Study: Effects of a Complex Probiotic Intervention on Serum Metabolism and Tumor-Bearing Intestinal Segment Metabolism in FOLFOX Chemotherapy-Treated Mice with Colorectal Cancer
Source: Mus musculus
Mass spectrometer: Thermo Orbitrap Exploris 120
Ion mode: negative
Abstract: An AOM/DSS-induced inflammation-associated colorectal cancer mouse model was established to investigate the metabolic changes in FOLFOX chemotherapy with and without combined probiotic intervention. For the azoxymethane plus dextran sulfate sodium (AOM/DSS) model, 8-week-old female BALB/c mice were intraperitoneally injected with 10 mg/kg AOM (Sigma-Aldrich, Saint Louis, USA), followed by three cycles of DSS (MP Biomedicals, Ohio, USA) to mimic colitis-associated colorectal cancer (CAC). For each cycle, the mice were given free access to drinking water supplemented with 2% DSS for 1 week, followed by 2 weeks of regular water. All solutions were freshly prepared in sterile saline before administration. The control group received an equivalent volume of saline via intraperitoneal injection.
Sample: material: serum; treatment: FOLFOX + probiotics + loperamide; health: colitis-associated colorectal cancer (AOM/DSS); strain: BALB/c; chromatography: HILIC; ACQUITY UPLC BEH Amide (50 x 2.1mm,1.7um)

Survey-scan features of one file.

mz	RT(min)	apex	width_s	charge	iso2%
932.023	3.33	1.4e7	4	1	-
809.019	3.33	1.4e7	4	2	-
973.024	3.33	1.3e7	4	1	-
920.042	3.33	1.2e7	4	1	-
768.017	3.33	1.2e7	4	1	-
1002.046	3.33	1.0e7	3	1	-
727.016	3.33	9.8e6	4	1	-
70.337	3.33	9.8e6	5	-	-
1125.050	3.33	9.6e6	4	1	-
838.039	3.33	9.4e6	4	2	-
1055.027	3.33	9.2e6	4	2	-
1096.029	3.33	7.8e6	4	2	-
973.526	3.33	7.2e6	4	1	-
1084.049	3.33	6.9e6	4	1	-
1137.030	3.33	6.7e6	3	2	-
850.522	3.33	6.7e6	4	1	-
79.449	3.33	6.6e6	4	-	-
961.546	3.33	6.1e6	4	2	-
1108.008	3.33	6.0e6	4	2	-
1002.547	3.33	5.7e6	4	1	-
143.020	3.33	5.5e6	7	1	-
686.015	3.33	5.1e6	5	2	-
1043.549	3.33	4.9e6	4	2	-
768.519	3.33	4.9e6	4	1	-
1178.031	3.33	4.8e6	4	1	10
903.504	3.33	4.2e6	5	2	-
1125.551	3.33	4.0e6	4	2	-
1084.550	3.33	3.9e6	4	1	-
727.518	3.33	3.8e6	4	1	-
1166.053	3.33	3.8e6	3	1	-
1149.512	3.33	3.4e6	4	2	-
797.540	3.33	3.3e6	4	-	-
1178.533	3.33	3.0e6	3	-	-
88.560	3.33	2.6e6	4	-	-
1190.012	3.33	2.6e6	4	1	-
1166.554	3.33	2.3e6	4	2	-
820.999	3.34	3.3e7	6	1	6
903.002	3.34	2.8e7	5	1	-
985.004	3.34	2.5e7	5	1	7
1067.007	3.34	1.6e7	5	1	9
779.998	3.34	1.2e7	5	1	-
862.000	3.34	9.3e6	5	1	-
821.501	3.34	5.0e6	5	2	-
1067.508	3.34	4.7e6	4	2	-
862.502	3.34	4.7e6	5	1	-
1026.507	3.34	3.9e6	5	1	-
656.994	3.35	4.0e7	7	1	3
738.996	3.35	3.8e7	6	1	-
574.991	3.35	2.8e7	7	1	4
509.020	3.35	1.9e7	7	1	4
697.995	3.35	1.2e7	6	1	-
615.993	3.35	8.8e6	7	2	-
791.978	3.35	7.6e6	6	1	-
591.023	3.35	7.5e6	7	-	-
873.981	3.35	5.7e6	5	1	-
832.980	3.35	5.5e6	6	1	-
914.982	3.35	5.0e6	6	1	-
1119.989	3.35	4.4e6	5	-	-
1078.987	3.35	4.3e6	5	1	-
698.497	3.35	4.1e6	5	2	-
955.984	3.35	4.0e6	5	1	-
1090.968	3.35	4.0e6	6	1	-
996.985	3.35	3.6e6	5	-	-
1037.986	3.35	3.6e6	5	1	-
751.478	3.35	2.8e6	5	-	-
874.483	3.35	2.8e6	6	-	-
915.484	3.35	2.6e6	5	-	-
1160.988	3.35	2.5e6	5	2	-
1120.491	3.35	2.3e6	5	-	-
1172.971	3.35	2.3e6	5	1	-
1079.489	3.35	2.2e6	5	1	-
750.977	3.36	7.1e6	4	1	-
926.963	3.36	7.1e6	7	1	-
709.976	3.36	6.5e6	7	1	-
1008.966	3.36	6.2e6	6	1	6
657.496	3.36	3.8e6	6	-	-
967.964	3.36	3.5e6	3	1	-
833.482	3.36	2.7e6	6	2	-
792.480	3.36	2.6e6	3	-	-
1049.967	3.36	2.4e6	3	1	-
710.477	3.36	2.2e6	3	2	-
427.017	3.37	1.7e7	8	1	3
345.014	3.37	1.6e7	9	1	2
492.989	3.37	1.4e7	8	-	-
844.960	3.37	5.6e6	5	1	-
263.011	3.37	5.2e6	9	1	-
762.957	3.37	4.9e6	4	1	-
668.974	3.37	4.8e6	5	2	-
627.973	3.37	4.1e6	4	2	-
885.961	3.37	3.8e6	4	-	-
803.959	3.37	3.5e6	4	1	-
696.986	3.37	3.4e6	5	-	-
778.989	3.37	3.2e6	7	-	-
586.972	3.37	3.1e6	4	-	-
860.991	3.37	2.4e6	7	-	-
721.956	3.37	2.2e6	3	-	-
1020.946	3.37	2.1e6	3	-	-
410.986	3.38	9.2e6	9	1	-
181.009	3.38	7.6e6	11	1	-
99.006	3.38	5.7e6	5	-	-
614.984	3.38	3.4e6	5	-	-
680.955	3.38	2.7e6	5	1	-
170.043	3.39	8.0e6	3	1	-
416.051	3.39	3.0e6	3	-	-
498.054	3.39	2.7e6	3	-	-
143.991	3.39	2.3e6	5	-	-
334.048	3.39	2.2e6	3	-	-
212.064	3.40	8.1e6	3	-	-
376.070	3.40	4.5e6	3	1	-
458.073	3.40	4.2e6	3	1	-
540.076	3.40	2.5e6	3	1	-
294.067	3.40	2.5e6	3	-	-
130.062	3.41	3.1e6	3	-	-
88.040	3.43	5.5e6	2	1	-
99.006	3.43	4.8e6	7	-	-
89.024	3.43	2.9e6	12	-	-
328.983	3.43	2.7e6	8	-	-
246.980	3.43	2.2e6	9	1	-
146.965	3.47	5.8e6	20	-	-
165.019	3.54	5.5e6	3	1	-
230.039	3.74	3.9e6	9	1	1
145.061	3.75	1.9e7	3	1	-
316.116	3.75	1.7e7	3	1	2
239.076	3.75	3.9e6	3	1	2
313.112	3.75	3.4e6	3	1	1
179.055	3.75	3.2e6	3	1	-
325.124	3.75	3.1e6	3	1	2
117.019	3.76	1.5e7	3	1	1
242.079	3.76	1.4e7	3	1	1
146.966	4.03	3.9e6	21	-	-
288.949	4.10	2.2e6	3	-	-
194.927	4.13	1.2e8	3	-	-
196.922	4.13	1.1e7	3	-	-
98.955	4.13	4.2e6	3	-	-
216.908	4.13	2.4e6	3	-	-
174.937	4.15	3.1e6	4	-	-
252.914	4.17	4.8e6	3	-	-
288.949	4.18	6.6e6	4	-	-
270.938	4.18	2.3e6	3	-	-
173.009	4.22	5.5e6	5	1	1
129.019	4.22	2.1e6	6	1	1
818.851	4.57	3.4e6	5	2	-
191.019	4.86	5.1e6	29	1	1
194.905	5.17	4.4e6	17	-	-
